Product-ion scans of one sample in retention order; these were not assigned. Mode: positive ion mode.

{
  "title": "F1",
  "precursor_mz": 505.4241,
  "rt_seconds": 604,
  "msms": [[117.111, 34], [138.949, 31], [169.011, 35], [181.095, 37], [184.891, 79], [200.208, 52], [210.924, 41], [226.949, 48], [230.927, 33], [248.110, 37], [256.255, 76], [256.302, 34], [270.312, 33], [284.229, 38], [284.291, 100], [301.193, 41], [301.369, 32], [320.870, 33], [357.146, 32], [363.136, 34], [371.155, 63], [437.237, 64], [439.141, 37], [466.403, 35], [503.309, 37], [503.385, 37], [503.828, 50], [505.417, 84]]
}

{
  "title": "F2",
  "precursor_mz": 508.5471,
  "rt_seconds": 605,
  "msms": [[102.094, 5], [144.136, 4], [208.075, 4], [226.948, 8], [241.264, 3], [256.261, 11], [257.312, 3], [258.277, 4], [284.296, 7], [287.151, 4], [306.893, 9], [308.877, 4], [311.165, 4], [320.848, 4], [323.222, 3], [357.341, 4], [371.155, 5], [417.249, 4], [437.809, 4], [440.144, 4], [449.850, 4], [487.295, 4], [492.543, 3], [505.419, 6], [506.425, 7], [506.566, 5], [506.664, 3], [508.547, 100]]
}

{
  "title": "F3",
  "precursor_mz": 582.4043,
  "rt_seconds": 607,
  "msms": [[169.195, 11], [226.950, 30], [242.926, 9], [243.846, 10], [245.094, 10], [249.167, 13], [282.312, 9], [303.306, 10], [306.887, 9], [307.221, 11], [320.872, 11], [378.889, 14], [420.822, 9], [442.871, 10], [447.905, 12], [456.829, 9], [495.296, 10], [520.391, 13], [540.932, 10], [571.422, 9], [578.482, 10], [579.296, 12], [579.470, 10], [579.521, 9], [579.926, 10], [580.416, 10], [580.592, 13], [582.400, 100]]
}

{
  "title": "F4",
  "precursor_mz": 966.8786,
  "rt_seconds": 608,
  "msms": [[134.110, 2], [158.961, 2], [159.972, 2], [226.949, 3], [312.339, 2], [366.043, 3], [367.137, 2], [413.292, 2], [424.905, 2], [456.141, 2], [467.960, 2], [474.089, 2], [493.549, 2], [494.195, 2], [494.565, 100], [495.198, 3], [495.300, 78], [495.568, 59], [496.302, 33], [496.574, 9], [497.301, 7], [498.685, 3], [498.907, 3], [633.266, 3], [645.969, 2], [822.014, 2], [966.879, 9]]
}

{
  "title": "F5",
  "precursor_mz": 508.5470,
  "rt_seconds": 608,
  "msms": [[51.959, 4], [173.076, 4], [256.259, 10], [257.259, 4], [259.155, 5], [267.284, 5], [270.316, 9], [284.294, 18], [301.967, 4], [306.901, 5], [312.336, 5], [326.336, 5], [340.357, 4], [360.328, 4], [368.094, 5], [368.411, 4], [371.159, 4], [377.257, 4], [413.268, 7], [413.300, 4], [417.242, 4], [465.381, 5], [499.145, 5], [504.298, 4], [505.339, 4], [505.912, 5], [506.421, 6], [508.547, 100]]
}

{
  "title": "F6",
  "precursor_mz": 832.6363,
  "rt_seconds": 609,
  "msms": [[226.954, 6], [430.912, 2], [494.565, 14], [495.299, 100], [495.570, 3], [496.303, 24], [497.305, 6], [498.309, 4], [513.313, 3]]
}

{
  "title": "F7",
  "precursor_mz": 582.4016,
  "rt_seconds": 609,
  "msms": [[109.083, 9], [169.135, 6], [174.940, 8], [216.106, 6], [226.952, 10], [240.965, 8], [241.110, 7], [242.847, 6], [242.934, 9], [243.944, 9], [249.171, 8], [289.172, 6], [291.172, 6], [307.899, 7], [359.139, 6], [406.318, 8], [412.325, 7], [430.909, 7], [443.865, 6], [524.340, 7], [540.183, 6], [543.352, 7], [544.540, 7], [567.529, 7], [577.873, 6], [579.482, 12], [580.273, 7], [582.400, 100]]
}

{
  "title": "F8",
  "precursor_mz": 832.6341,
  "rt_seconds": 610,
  "msms": [[135.905, 8], [216.919, 9], [220.027, 7], [226.952, 9], [273.904, 7], [288.915, 7], [301.166, 8], [320.852, 7], [341.206, 10], [409.333, 7], [424.898, 12], [430.847, 8], [430.911, 11], [457.843, 7], [460.346, 7], [467.530, 7], [492.277, 7], [494.560, 58], [495.299, 100], [495.562, 23], [496.304, 44], [497.305, 12], [580.445, 7], [595.831, 8], [747.450, 8], [777.108, 7], [777.341, 7], [830.595, 7]]
}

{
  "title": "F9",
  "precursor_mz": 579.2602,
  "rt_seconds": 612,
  "msms": [[100.073, 15], [114.897, 16], [118.097, 15], [158.965, 14], [173.155, 17], [226.952, 57], [244.164, 16], [263.123, 14], [294.930, 17], [317.116, 15], [319.975, 14], [360.316, 14], [420.231, 19], [442.866, 18], [444.892, 18], [479.224, 16], [503.237, 56], [504.253, 16], [507.278, 18], [514.782, 21], [535.266, 21], [538.243, 14], [541.401, 14], [574.734, 15], [576.384, 41], [577.337, 15], [577.600, 16], [579.258, 100]]
}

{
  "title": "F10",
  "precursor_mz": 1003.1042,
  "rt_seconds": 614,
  "msms": [[200.949, 5], [215.019, 6], [226.951, 21], [285.800, 6], [294.933, 6], [322.868, 5], [341.193, 5], [363.780, 5], [398.242, 7], [430.906, 9], [436.498, 5], [456.837, 7], [462.931, 6], [467.532, 5], [472.360, 5], [494.563, 100], [495.571, 67], [496.562, 13], [502.492, 6], [536.963, 6], [659.281, 6], [673.308, 8], [723.400, 6], [734.678, 6], [833.813, 7], [860.497, 6], [868.320, 5], [923.296, 7]]
}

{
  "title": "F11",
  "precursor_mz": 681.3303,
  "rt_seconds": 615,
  "msms": [[226.951, 18], [247.070, 8], [398.177, 8], [426.189, 10], [432.182, 9], [448.262, 13], [464.835, 9], [479.246, 21], [493.272, 10], [522.298, 10], [537.799, 8], [545.925, 9], [547.266, 10], [548.279, 17], [549.921, 8], [551.255, 10], [565.280, 12], [566.281, 18], [575.264, 9], [576.273, 11], [579.293, 16], [580.299, 50], [581.299, 30], [582.310, 8], [607.290, 9], [677.453, 10], [679.453, 15], [681.326, 100]]
}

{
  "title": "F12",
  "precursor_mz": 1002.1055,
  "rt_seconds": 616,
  "msms": [[187.108, 3], [226.951, 14], [238.045, 4], [320.858, 4], [349.091, 4], [362.935, 4], [367.064, 4], [374.902, 4], [388.856, 4], [421.149, 3], [465.225, 4], [488.165, 3], [492.923, 3], [494.564, 100], [495.567, 27], [496.574, 10], [497.909, 4], [522.614, 6], [523.608, 6], [560.462, 4], [669.063, 4], [732.944, 4], [734.782, 4], [794.764, 4], [796.813, 3], [843.144, 4], [867.829, 6], [975.264, 4]]
}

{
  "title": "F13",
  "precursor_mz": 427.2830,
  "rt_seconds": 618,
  "msms": [[158.970, 16], [185.889, 7], [191.245, 7], [213.238, 7], [226.953, 46], [245.117, 6], [288.917, 9], [307.918, 6], [311.863, 7], [313.876, 5], [316.293, 6], [343.188, 6], [343.287, 7], [360.324, 31], [362.932, 6], [367.222, 7], [382.351, 6], [383.246, 6], [385.240, 6], [386.245, 7], [387.098, 6], [409.407, 6], [424.450, 15], [424.489, 29], [425.291, 25], [425.449, 13], [425.497, 24], [427.284, 100]]
}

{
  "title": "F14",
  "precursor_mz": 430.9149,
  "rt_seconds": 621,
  "msms": [[105.074, 10], [124.120, 6], [143.083, 8], [158.963, 33], [185.891, 6], [187.057, 5], [225.250, 5], [226.951, 100], [227.046, 5], [227.952, 7], [228.954, 6], [294.941, 6], [309.375, 6], [320.871, 10], [353.359, 5], [362.932, 6], [385.012, 6], [389.202, 9], [399.214, 6], [411.716, 6], [413.373, 6], [427.278, 5], [428.228, 5], [428.281, 12], [428.340, 6], [428.731, 6], [429.176, 6], [429.320, 19]]
}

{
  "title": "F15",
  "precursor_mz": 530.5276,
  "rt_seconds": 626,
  "msms": [[158.966, 26], [226.952, 18], [286.205, 9], [362.208, 7], [362.924, 15], [406.415, 11], [444.759, 9], [465.228, 8], [528.556, 8], [530.527, 100]]
}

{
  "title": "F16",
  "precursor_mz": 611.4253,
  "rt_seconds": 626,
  "msms": [[124.084, 8], [184.896, 7], [200.948, 10], [226.948, 22], [275.161, 8], [277.167, 7], [284.270, 9], [313.103, 8], [318.003, 12], [336.916, 7], [362.841, 8], [466.313, 7], [487.854, 7], [488.413, 8], [496.273, 10], [497.359, 7], [530.527, 7], [532.538, 8], [540.906, 7], [541.355, 9], [566.927, 8], [576.378, 15], [576.888, 9], [577.848, 9], [582.393, 8], [602.001, 8], [609.381, 8], [611.424, 100]]
}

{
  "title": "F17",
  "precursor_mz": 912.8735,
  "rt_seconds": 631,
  "msms": [[226.948, 16], [244.923, 5], [259.084, 5], [306.891, 5], [308.968, 5], [362.923, 5], [369.887, 7], [371.166, 5], [382.917, 5], [411.336, 5], [438.504, 6], [492.409, 7], [493.341, 7], [494.565, 100], [495.566, 47], [497.567, 5], [522.588, 9], [522.620, 5], [566.874, 5], [582.899, 7], [665.388, 5], [752.567, 6], [777.812, 5], [789.841, 6], [796.662, 5], [850.099, 5], [909.624, 9], [910.648, 8]]
}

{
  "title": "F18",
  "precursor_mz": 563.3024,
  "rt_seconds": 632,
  "msms": [[158.963, 30], [226.950, 22], [232.945, 8], [270.240, 7], [271.888, 7], [278.763, 8], [294.935, 12], [357.139, 6], [362.927, 25], [416.226, 9], [428.949, 8], [430.915, 10], [434.248, 7], [439.306, 8], [447.217, 8], [459.347, 7], [461.241, 21], [462.222, 7], [507.278, 11], [517.257, 7], [518.259, 9], [534.264, 8], [535.266, 23], [535.302, 15], [536.268, 10], [560.798, 8], [561.400, 10], [563.300, 100]]
}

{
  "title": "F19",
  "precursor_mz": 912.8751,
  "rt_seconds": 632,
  "msms": [[226.952, 11], [231.838, 7], [277.751, 6], [311.282, 6], [314.820, 5], [353.096, 5], [361.155, 5], [420.884, 5], [424.751, 5], [469.917, 6], [489.178, 5], [492.586, 5], [493.407, 6], [494.565, 100], [495.568, 56], [496.571, 23], [498.291, 5], [522.591, 6], [523.584, 5], [541.906, 5], [555.283, 5], [560.180, 5], [574.820, 6], [585.519, 6], [708.874, 5], [775.887, 5], [777.823, 5], [909.642, 9]]
}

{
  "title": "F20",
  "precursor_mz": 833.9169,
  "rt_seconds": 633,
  "msms": [[200.947, 3], [223.092, 6], [225.040, 3], [226.950, 25], [228.950, 4], [288.929, 4], [289.906, 4], [315.148, 4], [336.764, 4], [362.926, 10], [388.860, 4], [400.837, 3], [430.931, 4], [441.288, 7], [472.387, 4], [487.717, 3], [492.399, 5], [494.564, 100], [495.567, 27], [495.859, 5], [496.570, 5], [497.576, 3], [498.886, 5], [566.885, 11], [634.882, 3], [651.335, 3], [695.426, 4], [770.870, 4]]
}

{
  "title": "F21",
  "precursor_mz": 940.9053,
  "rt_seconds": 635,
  "msms": [[158.965, 13], [226.949, 20], [242.934, 5], [271.314, 4], [277.137, 4], [336.830, 4], [362.925, 4], [382.831, 4], [430.913, 7], [438.501, 19], [439.506, 7], [441.303, 4], [498.820, 5], [498.913, 9], [520.600, 6], [522.595, 100], [523.598, 32], [523.693, 4], [524.421, 5], [524.600, 6], [566.887, 4], [599.776, 6], [610.521, 4], [634.876, 5], [672.419, 6], [713.879, 5], [887.835, 4], [938.543, 5]]
}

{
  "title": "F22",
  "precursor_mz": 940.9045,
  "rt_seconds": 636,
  "msms": [[151.109, 5], [211.885, 6], [226.950, 20], [242.934, 5], [290.937, 5], [339.032, 5], [430.919, 7], [438.502, 16], [488.781, 5], [498.889, 5], [508.596, 6], [522.597, 100], [523.601, 49], [524.606, 8], [538.196, 5], [555.226, 5], [572.226, 5], [632.839, 5], [674.024, 5], [702.865, 5], [736.850, 6], [771.696, 5], [783.739, 5], [807.420, 5], [830.364, 5], [838.819, 5], [937.531, 5], [938.508, 6]]
}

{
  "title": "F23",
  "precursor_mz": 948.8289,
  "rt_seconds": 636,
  "msms": [[217.152, 7], [225.004, 7], [226.949, 33], [242.921, 8], [316.160, 8], [323.157, 7], [336.837, 9], [360.274, 10], [398.899, 7], [438.500, 67], [439.507, 17], [440.506, 8], [441.296, 100], [442.299, 28], [475.957, 8], [494.580, 7], [507.166, 10], [510.865, 7], [523.588, 11], [530.536, 9], [531.528, 7], [536.618, 7], [578.633, 8], [592.289, 8], [712.996, 8], [882.458, 8], [946.744, 9], [948.820, 8]]
}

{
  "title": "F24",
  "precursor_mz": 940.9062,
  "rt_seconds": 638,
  "msms": [[200.966, 4], [226.953, 20], [242.927, 7], [245.140, 4], [284.910, 5], [298.921, 4], [333.194, 4], [357.145, 4], [362.919, 9], [398.815, 4], [430.905, 5], [438.500, 18], [441.291, 7], [461.994, 4], [479.349, 4], [522.597, 100], [523.459, 5], [523.596, 63], [524.600, 25], [566.876, 4], [598.435, 4], [615.227, 4], [659.210, 4], [714.904, 6], [724.600, 4], [790.309, 4], [851.165, 4], [923.841, 5]]
}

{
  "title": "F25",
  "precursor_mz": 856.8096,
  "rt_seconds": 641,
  "msms": [[226.952, 4], [438.503, 18], [439.144, 2], [439.509, 11], [441.298, 100], [442.302, 27], [443.305, 6], [482.326, 3]]
}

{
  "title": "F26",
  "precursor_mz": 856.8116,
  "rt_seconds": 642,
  "msms": [[156.811, 2], [222.023, 2], [226.952, 6], [232.915, 2], [242.927, 2], [315.154, 5], [318.162, 2], [329.240, 2], [389.287, 2], [396.859, 3], [397.715, 3], [405.921, 2], [438.501, 38], [439.507, 10], [441.297, 100], [442.300, 30], [443.304, 4], [443.353, 2], [491.381, 3], [494.560, 5], [498.895, 3], [513.568, 2], [519.262, 2], [533.392, 3], [583.425, 2], [643.492, 2], [731.582, 2], [854.887, 2]]
}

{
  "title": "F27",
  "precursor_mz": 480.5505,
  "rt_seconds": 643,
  "msms": [[107.963, 5], [127.149, 6], [176.938, 4], [184.891, 5], [209.096, 5], [216.929, 4], [226.952, 7], [228.267, 5], [240.264, 4], [242.273, 4], [252.869, 5], [256.299, 9], [263.120, 4], [277.903, 5], [391.843, 5], [392.837, 5], [440.838, 5], [441.106, 5], [441.189, 7], [441.297, 71], [442.299, 26], [443.301, 5], [447.452, 5], [463.287, 4], [477.303, 6], [478.321, 4], [478.357, 4], [480.550, 100]]
}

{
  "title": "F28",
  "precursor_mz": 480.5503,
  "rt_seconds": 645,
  "msms": [[162.907, 3], [169.099, 3], [226.948, 2], [242.286, 3], [254.286, 2], [256.298, 2], [262.294, 2], [268.816, 2], [283.176, 2], [293.210, 2], [306.124, 2], [320.862, 2], [329.124, 3], [346.785, 2], [371.163, 2], [371.203, 2], [375.199, 2], [411.723, 2], [424.082, 3], [441.299, 33], [442.305, 10], [443.290, 3], [456.885, 2], [463.472, 2], [474.128, 2], [478.314, 2], [478.784, 2], [480.548, 100]]
}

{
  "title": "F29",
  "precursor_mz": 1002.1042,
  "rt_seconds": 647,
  "msms": [[158.961, 10], [171.116, 8], [226.953, 31], [303.827, 7], [322.862, 7], [390.860, 10], [403.399, 6], [430.910, 22], [441.307, 9], [453.883, 7], [456.842, 6], [494.563, 100], [495.569, 36], [496.572, 14], [498.902, 7], [524.764, 6], [524.831, 6], [526.762, 7], [530.840, 7], [537.315, 7], [703.860, 8], [737.786, 6], [770.842, 8], [782.259, 7], [800.712, 6], [864.771, 7], [933.443, 8], [935.877, 6]]
}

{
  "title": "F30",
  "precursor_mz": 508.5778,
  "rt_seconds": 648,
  "msms": [[254.284, 4], [256.265, 13], [256.301, 4], [257.270, 4], [257.313, 4], [284.296, 7], [291.196, 4], [294.933, 4], [306.895, 7], [306.923, 4], [328.162, 4], [334.257, 5], [360.940, 4], [366.901, 4], [368.381, 4], [373.178, 4], [420.823, 4], [421.232, 4], [439.142, 4], [441.297, 20], [442.303, 8], [471.830, 5], [484.270, 4], [493.170, 4], [505.420, 4], [506.310, 4], [506.565, 8], [508.577, 100]]
}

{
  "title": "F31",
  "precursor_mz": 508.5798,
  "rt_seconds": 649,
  "msms": [[142.160, 4], [142.942, 4], [144.079, 5], [147.114, 4], [163.151, 4], [193.090, 4], [213.272, 3], [213.886, 4], [228.225, 4], [240.274, 4], [250.939, 4], [254.257, 4], [256.262, 7], [256.895, 4], [259.116, 4], [279.225, 5], [284.295, 7], [286.310, 5], [306.908, 5], [333.693, 4], [372.157, 4], [437.099, 4], [441.299, 12], [443.196, 5], [505.421, 9], [506.419, 5], [506.557, 9], [508.578, 100]]
}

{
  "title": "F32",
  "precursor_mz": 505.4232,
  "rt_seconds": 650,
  "msms": [[97.856, 13], [112.046, 12], [184.888, 19], [256.267, 31], [256.304, 16], [284.294, 14], [285.305, 12], [298.921, 18], [320.862, 18], [321.858, 17], [346.786, 12], [357.147, 13], [362.939, 14], [371.165, 24], [371.201, 15], [395.049, 13], [437.199, 14], [438.152, 11], [439.154, 23], [441.289, 32], [441.347, 13], [447.322, 13], [502.345, 12], [502.389, 15], [502.496, 22], [503.344, 19], [503.497, 17], [505.421, 100]]
}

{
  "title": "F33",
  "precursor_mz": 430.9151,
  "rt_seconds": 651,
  "msms": [[86.994, 5], [90.977, 7], [150.028, 5], [158.964, 14], [163.111, 7], [164.987, 6], [204.082, 6], [226.951, 100], [227.954, 11], [232.123, 6], [257.080, 8], [294.940, 4], [311.292, 13], [320.884, 6], [357.214, 5], [360.906, 6], [362.947, 7], [363.929, 6], [365.016, 6], [389.358, 5], [407.037, 5], [428.227, 8], [428.299, 9], [428.384, 6], [429.320, 8], [429.402, 6]]
}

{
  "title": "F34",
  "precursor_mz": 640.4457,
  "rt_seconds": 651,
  "msms": [[115.072, 4], [156.995, 5], [158.961, 5], [226.950, 10], [231.093, 4], [235.128, 5], [252.876, 4], [266.170, 4], [272.193, 4], [364.925, 4], [372.180, 6], [389.091, 4], [405.356, 4], [437.182, 4], [506.078, 5], [507.128, 4], [513.321, 5], [518.632, 4], [539.306, 4], [550.291, 4], [569.973, 4], [602.323, 4], [611.412, 4], [623.443, 5], [630.959, 4], [637.334, 4], [638.459, 8], [640.445, 100]]
}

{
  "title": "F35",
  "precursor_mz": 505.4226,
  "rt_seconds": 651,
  "msms": [[172.122, 57], [176.027, 50], [185.888, 48], [222.977, 52], [252.879, 48], [256.265, 60], [264.924, 52], [268.268, 51], [270.318, 50], [284.296, 67], [284.343, 82], [285.298, 49], [320.864, 54], [369.168, 45], [371.169, 77], [373.152, 49], [388.851, 62], [389.845, 45], [437.174, 45], [441.298, 100], [459.202, 54], [488.465, 62], [489.834, 50], [502.492, 71], [503.317, 89], [503.364, 77], [503.397, 48], [503.440, 46]]
}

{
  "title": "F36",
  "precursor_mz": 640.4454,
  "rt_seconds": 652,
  "msms": [[133.078, 4], [158.964, 7], [159.972, 4], [177.108, 4], [185.140, 4], [188.078, 5], [215.154, 4], [226.953, 13], [272.706, 5], [308.892, 5], [331.244, 6], [336.940, 4], [352.909, 5], [372.168, 4], [489.896, 4], [508.126, 5], [570.847, 4], [572.684, 5], [573.056, 4], [576.878, 4], [606.384, 4], [611.437, 4], [615.395, 4], [629.470, 4], [629.945, 4], [637.959, 10], [638.471, 8], [640.444, 100]]
}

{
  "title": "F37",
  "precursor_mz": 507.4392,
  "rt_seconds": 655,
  "msms": [[158.961, 2], [205.902, 1], [226.952, 2], [253.169, 1], [256.264, 2], [296.328, 1], [301.171, 2], [306.894, 1], [322.875, 1], [334.183, 1], [336.935, 1], [346.967, 1], [350.166, 1], [371.164, 2], [375.302, 1], [437.215, 2], [439.148, 2], [439.197, 1], [439.318, 1], [441.295, 4], [442.129, 1], [504.296, 1], [504.395, 1], [505.321, 2], [505.376, 1], [505.423, 3], [505.520, 1], [507.438, 100]]
}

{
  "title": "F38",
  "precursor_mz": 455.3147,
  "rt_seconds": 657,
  "msms": [[144.979, 2], [174.961, 2], [184.880, 2], [205.083, 2], [228.268, 2], [252.875, 2], [261.018, 2], [261.910, 3], [276.806, 2], [300.319, 2], [308.332, 2], [317.144, 2], [318.869, 3], [320.861, 4], [321.871, 3], [329.169, 2], [353.705, 2], [363.280, 2], [386.193, 2], [387.933, 2], [388.859, 3], [390.210, 2], [413.283, 4], [446.778, 2], [452.517, 27], [452.797, 3], [453.521, 17], [455.311, 100]]
}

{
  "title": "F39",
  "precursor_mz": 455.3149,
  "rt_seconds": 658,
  "msms": [[146.976, 1], [158.961, 1], [183.208, 1], [196.056, 1], [226.953, 1], [252.877, 2], [253.869, 1], [264.244, 1], [268.130, 1], [285.205, 1], [302.174, 1], [302.832, 1], [318.751, 1], [320.856, 1], [329.171, 1], [330.175, 1], [366.716, 1], [376.093, 1], [385.180, 1], [388.843, 1], [409.706, 1], [412.260, 1], [422.804, 1], [435.061, 1], [452.288, 1], [452.517, 21], [453.521, 18], [455.312, 100]]
}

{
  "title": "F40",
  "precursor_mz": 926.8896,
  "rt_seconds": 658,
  "msms": [[226.953, 10], [227.951, 3], [228.965, 3], [243.938, 3], [320.865, 3], [362.928, 6], [378.966, 3], [381.920, 4], [385.764, 3], [388.854, 5], [413.145, 3], [429.929, 3], [440.486, 3], [456.114, 3], [459.346, 3], [494.564, 100], [495.565, 40], [496.571, 10], [497.358, 4], [498.908, 3], [502.301, 3], [521.153, 3], [715.564, 3], [719.852, 3], [796.037, 4], [809.785, 3], [858.702, 3], [923.708, 3]]
}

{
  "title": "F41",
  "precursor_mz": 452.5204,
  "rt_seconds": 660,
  "msms": [[172.119, 3], [188.983, 3], [226.257, 3], [228.261, 3], [242.279, 2], [254.282, 3], [256.098, 4], [261.027, 3], [270.305, 3], [277.180, 4], [320.873, 5], [362.071, 4], [387.181, 3], [400.901, 4], [417.307, 4], [430.908, 3], [450.499, 3], [452.520, 100]]
}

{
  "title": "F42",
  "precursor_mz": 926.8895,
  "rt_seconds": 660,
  "msms": [[226.954, 22], [242.153, 4], [252.882, 3], [265.975, 3], [300.196, 6], [314.997, 3], [379.913, 3], [388.914, 3], [407.149, 4], [430.925, 6], [468.825, 4], [488.949, 4], [489.450, 4], [494.565, 100], [494.686, 4], [495.568, 42], [496.574, 12], [508.601, 4], [512.378, 3], [523.579, 3], [583.892, 3], [597.191, 4], [605.247, 3], [660.809, 5], [677.978, 3], [787.820, 3], [857.686, 7], [859.881, 3]]
}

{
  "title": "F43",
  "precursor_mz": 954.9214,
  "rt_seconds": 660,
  "msms": [[158.966, 8], [226.951, 15], [226.979, 8], [227.933, 7], [230.891, 9], [252.173, 7], [252.869, 7], [252.986, 7], [298.027, 7], [327.912, 9], [430.908, 8], [438.496, 7], [456.310, 7], [494.556, 7], [519.476, 17], [522.597, 100], [523.599, 26], [524.606, 16], [524.782, 7], [524.827, 7], [539.342, 7], [583.880, 8], [594.252, 7], [683.315, 9], [736.845, 8], [863.333, 7], [871.609, 7], [886.827, 8]]
}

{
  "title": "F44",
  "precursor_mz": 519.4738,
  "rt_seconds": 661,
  "msms": [[80.888, 6], [95.086, 7], [116.103, 5], [182.894, 4], [188.111, 4], [226.954, 10], [245.287, 6], [252.882, 4], [255.248, 6], [270.315, 38], [271.317, 6], [280.830, 5], [306.831, 4], [307.152, 6], [389.307, 6], [410.110, 6], [430.904, 5], [439.260, 6], [441.296, 4], [449.091, 6], [455.310, 11], [461.405, 5], [503.346, 4], [516.413, 4], [517.124, 5], [517.307, 4], [517.372, 14], [519.473, 100]]
}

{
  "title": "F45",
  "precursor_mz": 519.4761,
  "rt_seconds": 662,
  "msms": [[192.948, 1], [226.956, 2], [270.313, 4], [272.015, 1], [277.170, 1], [285.965, 1], [349.905, 1], [382.029, 1], [384.218, 1], [438.530, 1], [441.088, 1], [442.305, 1], [454.097, 1], [455.309, 6], [464.534, 1], [488.481, 1], [491.909, 1], [494.977, 1], [504.322, 1], [506.309, 1], [514.916, 1], [515.404, 1], [516.360, 1], [517.308, 1], [517.365, 1], [517.449, 1], [517.863, 1], [519.473, 100]]
}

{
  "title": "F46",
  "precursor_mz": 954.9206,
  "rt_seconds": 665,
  "msms": [[158.965, 12], [226.952, 24], [228.950, 7], [242.940, 7], [294.946, 8], [299.083, 8], [323.234, 8], [362.921, 14], [397.248, 10], [408.991, 8], [430.372, 7], [434.896, 8], [455.310, 12], [456.324, 15], [462.834, 9], [519.471, 100], [520.478, 65], [520.547, 9], [521.491, 16], [522.598, 77], [523.600, 61], [524.587, 9], [536.265, 10], [541.295, 9], [551.188, 8], [566.881, 8], [634.900, 8], [679.965, 10]]
}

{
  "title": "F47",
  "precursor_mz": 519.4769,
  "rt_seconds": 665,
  "msms": [[270.313, 1], [519.478, 100]]
}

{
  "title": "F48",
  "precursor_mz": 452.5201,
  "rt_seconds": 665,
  "msms": [[155.131, 4], [226.949, 3], [228.266, 3], [229.855, 4], [256.305, 4], [259.100, 4], [261.024, 4], [282.313, 4], [306.898, 4], [320.873, 4], [335.309, 5], [343.710, 6], [362.003, 4], [370.297, 4], [372.168, 3], [382.937, 4], [407.133, 4], [414.142, 4], [435.458, 4], [449.285, 3], [450.235, 5], [452.518, 100]]
}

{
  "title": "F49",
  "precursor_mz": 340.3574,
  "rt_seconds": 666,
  "msms": [[75.937, 10], [107.084, 5], [135.011, 7], [182.891, 6], [190.903, 7], [226.218, 6], [226.251, 7], [228.237, 6], [240.172, 7], [338.343, 12], [340.359, 100]]
}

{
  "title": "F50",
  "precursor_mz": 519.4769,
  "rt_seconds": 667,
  "msms": [[270.317, 1], [517.459, 1], [519.476, 100]]
}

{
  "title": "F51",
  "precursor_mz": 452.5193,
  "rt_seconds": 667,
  "msms": [[158.963, 3], [178.224, 5], [181.950, 4], [183.211, 4], [188.983, 4], [216.926, 6], [228.269, 3], [252.875, 4], [256.302, 6], [261.025, 4], [319.185, 4], [319.918, 3], [329.322, 3], [340.367, 3], [369.155, 4], [385.174, 4], [388.686, 4], [393.993, 4], [413.270, 8], [433.170, 4], [452.516, 100]]
}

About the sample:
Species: Cyanobacteria
Mass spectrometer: maXis
Preparation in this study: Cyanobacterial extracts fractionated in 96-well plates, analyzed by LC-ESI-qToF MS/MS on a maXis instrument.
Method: LC-ESI-qToF MS/MS, maXis
Title: Cyanobacteria
